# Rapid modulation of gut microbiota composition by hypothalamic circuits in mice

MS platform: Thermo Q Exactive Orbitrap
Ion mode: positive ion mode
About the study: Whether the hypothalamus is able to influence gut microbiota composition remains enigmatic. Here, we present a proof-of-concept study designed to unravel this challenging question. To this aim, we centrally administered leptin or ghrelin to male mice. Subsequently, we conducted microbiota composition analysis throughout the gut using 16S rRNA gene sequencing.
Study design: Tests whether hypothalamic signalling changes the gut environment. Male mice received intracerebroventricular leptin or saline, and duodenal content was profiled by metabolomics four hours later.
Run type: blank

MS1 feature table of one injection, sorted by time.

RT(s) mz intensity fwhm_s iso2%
9 131.533 2.9e5 64 -
9 125.107 2.8e5 13 -
9 174.993 2.6e5 13 -
9 143.118 2.4e5 13 -
9 134.117 2.3e5 13 -
9 169.097 2.1e5 13 -
9 169.133 2.1e5 13 -
9 131.118 1.8e5 13 -
9 185.128 1.8e5 13 -
9 187.108 1.5e5 13 -
9 139.123 1.5e5 13 -
9 156.113 1.3e5 15 -
9 123.092 1.2e5 13 -
9 176.991 1.2e5 22 -
9 114.103 1.1e5 13 -
9 201.123 1.1e5 13 -
9 199.144 1.0e5 15 -
9 161.128 9.8e4 15 -
9 174.124 9.7e4 15 -
9 170.129 9.7e4 13 -
9 140.118 9.5e4 16 -
9 157.133 9.3e4 16 -
9 153.139 8.9e4 13 -
9 152.082 8.1e4 16 -
9 198.123 7.2e4 15 -
9 152.118 6.8e4 22 -
9 187.144 6.5e4 10 -
12 226.012 1.9e5 64 -
12 112.018 1.8e5 64 -
12 132.531 1.3e5 61 -
12 178.159 5.1e4 41 -
16 308.857 1.4e5 51 -
16 170.961 1.1e5 67 -
19 83.080 1.8e5 64 -
19 185.989 3.3e4 13 -
22 164.143 6.3e4 34 -
22 130.023 3.0e4 19 -
22 314.800 2.5e4 19 -
25 144.937 5.0e4 29 -
25 298.829 4.5e4 50 -
